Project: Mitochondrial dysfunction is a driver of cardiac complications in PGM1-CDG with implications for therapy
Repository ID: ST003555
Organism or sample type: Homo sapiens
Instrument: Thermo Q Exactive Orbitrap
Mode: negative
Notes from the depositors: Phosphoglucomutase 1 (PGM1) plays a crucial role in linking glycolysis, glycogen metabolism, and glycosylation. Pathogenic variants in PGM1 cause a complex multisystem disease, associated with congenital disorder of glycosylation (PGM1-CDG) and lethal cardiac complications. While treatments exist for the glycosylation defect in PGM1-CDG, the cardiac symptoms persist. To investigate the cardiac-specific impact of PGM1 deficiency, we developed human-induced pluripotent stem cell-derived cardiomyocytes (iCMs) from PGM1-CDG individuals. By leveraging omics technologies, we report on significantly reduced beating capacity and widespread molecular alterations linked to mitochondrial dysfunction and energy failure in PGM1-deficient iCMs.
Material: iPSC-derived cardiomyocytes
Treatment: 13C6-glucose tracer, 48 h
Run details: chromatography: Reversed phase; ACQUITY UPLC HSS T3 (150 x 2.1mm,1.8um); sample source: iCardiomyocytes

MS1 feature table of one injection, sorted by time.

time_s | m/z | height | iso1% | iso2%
1482 | 244.155 | 1.9e6 | 14 | -
1483 | 312.127 | 2.2e6 | 15 | -
1483 | 191.108 | 6.1e5 | - | -
1484 | 342.227 | 1.0e7 | 18 | -
1484 | 509.360 | 4.5e6 | 28 | 5
1484 | 226.139 | 1.7e6 | - | -
1484 | 310.165 | 1.6e6 | - | -
1484 | 183.139 | 1.3e6 | - | -
1484 | 266.139 | 8.4e5 | - | -
1485 | 227.129 | 1.6e7 | 13 | -
1485 | 240.124 | 1.2e6 | - | -
1485 | 454.281 | 7.0e5 | 33 | -
1485 | 210.154 | 6.9e5 | - | -
1486 | 282.171 | 2.4e6 | - | -
1486 | 166.124 | 8.2e5 | - | -
1486 | 330.191 | 6.2e5 | - | -
1486 | 184.134 | 5.0e6 | 10 | -
1486 | 226.139 | 1.4e6 | - | -
1487 | 340.285 | 5.5e5 | - | -
1488 | 73.030 | 1.3e7 | - | -
1488 | 511.339 | 2.6e6 | 28 | -
1488 | 229.144 | 1.1e7 | 12 | -
1488 | 456.296 | 6.1e5 | - | -
1488 | 285.181 | 5.2e5 | - | -
1488 | 340.139 | 4.6e5 | - | -
1489 | 237.161 | 5.9e5 | - | -
1489 | 370.186 | 5.1e5 | - | -
1489 | 343.259 | 1.1e7 | 19 | -
1489 | 510.392 | 2.0e6 | 30 | -
1489 | 319.215 | 6.8e5 | - | -
1490 | 344.207 | 3.3e6 | 18 | -
1490 | 199.134 | 8.7e5 | - | -
1491 | 210.146 | 9.0e5 | - | -
1492 | 283.239 | 2.3e6 | - | -
1492 | 225.161 | 5.5e5 | - | -
1492 | 324.145 | 4.9e5 | - | -
1492 | 116.929 | 1.1e7 | - | -
1492 | 242.176 | 6.0e6 | 15 | 6
1492 | 238.108 | 9.7e5 | - | -
1492 | 411.122 | 5.0e5 | - | -
1493 | 238.145 | 1.7e6 | 17 | -
1493 | 289.165 | 8.2e5 | - | -
1493 | 138.092 | 7.3e5 | - | -
1494 | 100.934 | 9.0e6 | - | -
1494 | 243.171 | 2.3e6 | 17 | -
1494 | 132.923 | 4.6e6 | - | -
1494 | 197.118 | 6.3e5 | - | -
1495 | 142.087 | 7.5e5 | - | -
1495 | 483.308 | 6.4e5 | - | -
1496 | 312.181 | 3.6e6 | 18 | -
1496 | 523.339 | 1.3e6 | 30 | -
1496 | 296.150 | 9.5e5 | - | -
1496 | 352.157 | 5.5e5 | - | -
1496 | 328.176 | 5.9e5 | - | -
1496 | 357.210 | 5.4e5 | - | -
1497 | 236.096 | 8.2e5 | - | -
1498 | 356.207 | 2.7e6 | - | -
1498 | 213.149 | 9.9e5 | - | -
1499 | 298.165 | 1.2e6 | - | -
1499 | 256.119 | 5.2e5 | - | -
1500 | 227.176 | 2.6e6 | 14 | -
1501 | 222.150 | 1.2e6 | - | -
1502 | 228.160 | 1.4e7 | 13 | -
1502 | 268.155 | 5.1e6 | 16 | -
1502 | 272.186 | 2.1e6 | 17 | -
1503 | 508.348 | 5.3e5 | - | -
1505 | 347.233 | 1.7e6 | 20 | -
1505 | 507.344 | 1.5e6 | - | -
1505 | 407.255 | 7.2e5 | - | -
1505 | 574.387 | 7.0e5 | 40 | -
1506 | 256.155 | 1.2e7 | 15 | -
1506 | 116.929 | 1.1e7 | - | -
1506 | 354.191 | 2.4e6 | 23 | -
1506 | 354.264 | 5.2e5 | - | -
1506 | 225.150 | 1.1e6 | - | -
1508 | 223.095 | 4.1e6 | 11 | -
1508 | 226.139 | 6.3e5 | - | -
1508 | 255.171 | 5.8e5 | - | -
1508 | 116.929 | 1.1e7 | - | -
1508 | 254.176 | 6.2e6 | 15 | -
1508 | 369.275 | 5.5e5 | - | -
1510 | 367.296 | 1.3e6 | - | -
1510 | 209.118 | 7.2e5 | - | -
1510 | 285.218 | 5.9e5 | - | -
1512 | 155.002 | 1.4e6 | - | -
1512 | 183.139 | 1.4e6 | - | -
1512 | 295.202 | 1.3e7 | 18 | -
1512 | 303.228 | 2.3e6 | 17 | 22
1512 | 252.160 | 1.2e6 | 17 | -
1513 | 522.355 | 2.0e6 | 31 | -
1513 | 214.181 | 1.7e6 | - | -
1513 | 239.176 | 1.3e6 | 18 | -
1513 | 290.197 | 5.0e5 | - | -
1515 | 160.106 | 5.8e5 | - | -
1515 | 187.134 | 5.2e5 | - | -
1515 | 153.092 | 1.2e6 | - | -
1515 | 208.101 | 8.7e5 | - | -
1516 | 284.150 | 2.0e6 | 14 | -
1516 | 298.274 | 6.1e5 | - | -
1516 | 230.176 | 4.6e5 | - | -
1516 | 372.202 | 5.9e5 | - | -
1516 | 194.155 | 4.7e5 | - | -
1517 | 295.154 | 6.4e5 | - | -
1517 | 239.129 | 5.9e5 | - | -
1517 | 422.291 | 4.7e5 | - | -
1517 | 209.106 | 1.3e6 | - | -
1517 | 201.150 | 8.3e5 | - | -
1517 | 225.111 | 4.6e5 | - | -
1518 | 143.108 | 1.3e7 | 8 | -
1518 | 340.212 | 6.8e6 | 19 | -
1518 | 284.186 | 2.6e6 | 18 | -
1518 | 302.233 | 4.7e5 | - | -
1520 | 210.145 | 5.8e5 | - | -
1520 | 143.071 | 7.6e5 | - | -
1521 | 296.186 | 1.2e7 | 16 | -
1521 | 301.213 | 1.5e6 | 16 | -
1521 | 264.160 | 9.4e5 | - | -
1521 | 210.146 | 4.6e5 | - | -
1521 | 241.192 | 1.2e6 | - | -
1521 | 151.076 | 6.5e5 | - | -
1521 | 378.189 | 4.6e5 | - | -
1522 | 425.338 | 1.4e7 | 24 | 3
1522 | 288.181 | 5.6e6 | - | -
1522 | 297.218 | 1.9e6 | - | -
1522 | 328.249 | 5.4e5 | - | -
1523 | 98.061 | 4.4e6 | 6 | -
1523 | 226.181 | 2.0e6 | 15 | -
1523 | 207.150 | 1.7e6 | - | -
1523 | 219.143 | 6.4e5 | - | -
1524 | 303.192 | 1.7e6 | 18 | -
1524 | 312.127 | 1.7e6 | 18 | -
1524 | 154.124 | 1.0e6 | - | -
1524 | 411.322 | 9.3e5 | - | -
1524 | 536.371 | 7.2e5 | 36 | -
1524 | 277.192 | 5.3e5 | - | -
1524 | 341.207 | 4.6e5 | - | -
1525 | 521.360 | 7.4e5 | - | -
1525 | 184.171 | 2.1e6 | - | -
1525 | 171.122 | 8.6e5 | - | -
1525 | 606.486 | 4.8e5 | - | -
1526 | 322.163 | 3.3e6 | 19 | -
1526 | 467.313 | 2.4e6 | 29 | -
1526 | 469.328 | 7.8e5 | 30 | -
1527 | 481.328 | 3.5e6 | 28 | -
1527 | 413.302 | 1.7e6 | 22 | -
1527 | 289.184 | 9.2e5 | - | -
1527 | 399.286 | 8.7e5 | 25 | -
1527 | 503.310 | 7.9e5 | - | -
1527 | 269.195 | 7.0e5 | - | -
1527 | 451.318 | 6.9e5 | - | -
1527 | 537.355 | 6.9e5 | - | -
1527 | 489.295 | 6.8e5 | - | -
1527 | 236.202 | 6.0e5 | - | -
1527 | 241.157 | 5.1e5 | - | -
1527 | 240.154 | 8.2e5 | - | -
1528 | 498.355 | 1.6e6 | 28 | -
1528 | 171.150 | 1.5e6 | - | -
1528 | 385.306 | 1.1e6 | 24 | -
1528 | 253.144 | 5.1e5 | - | -
1528 | 266.176 | 7.5e6 | 16 | -
1528 | 317.207 | 2.1e6 | 17 | -
1528 | 85.030 | 8.6e5 | - | -
1529 | 257.187 | 3.9e6 | 13 | -
1529 | 484.339 | 8.6e5 | - | -
1530 | 233.118 | 8.9e5 | - | -
1530 | 210.114 | 5.7e5 | - | -
1531 | 73.030 | 4.1e6 | - | -
1531 | 280.155 | 8.3e5 | - | -
1532 | 350.233 | 1.1e6 | 18 | -
1532 | 325.212 | 1.1e6 | - | -
1532 | 523.376 | 3.7e6 | 29 | -
1533 | 525.391 | 1.6e6 | 32 | -
1533 | 284.132 | 9.0e5 | - | -
1533 | 266.212 | 5.1e5 | - | -
1533 | 344.243 | 1.0e7 | 18 | -
1534 | 284.223 | 6.9e6 | 18 | -
1534 | 509.360 | 3.4e6 | 29 | -
1534 | 139.076 | 1.7e6 | - | -
1534 | 511.376 | 1.5e6 | 30 | -
1534 | 370.223 | 1.0e6 | - | -
1534 | 524.407 | 9.4e5 | 38 | -
1534 | 320.199 | 5.1e5 | - | -
1535 | 343.259 | 1.4e7 | 19 | -
1535 | 142.124 | 5.8e6 | 11 | -
1535 | 198.150 | 2.6e6 | 12 | -
1535 | 318.183 | 9.1e5 | - | -
1535 | 319.215 | 6.5e5 | - | -
1535 | 73.030 | 3.8e6 | - | -
1535 | 283.239 | 3.2e6 | 17 | -
1537 | 337.285 | 1.1e6 | - | -
1537 | 510.392 | 7.8e5 | - | -
1537 | 427.354 | 5.1e5 | - | -
1538 | 342.300 | 1.4e7 | 21 | 2
1538 | 222.113 | 7.7e5 | - | -
1538 | 194.119 | 6.9e5 | - | -
1538 | 339.228 | 1.9e6 | 21 | -
1540 | 211.134 | 1.0e7 | 12 | -
1540 | 145.087 | 1.6e6 | - | -
1541 | 127.001 | 1.6e6 | - | -
1542 | 183.139 | 1.7e6 | - | -
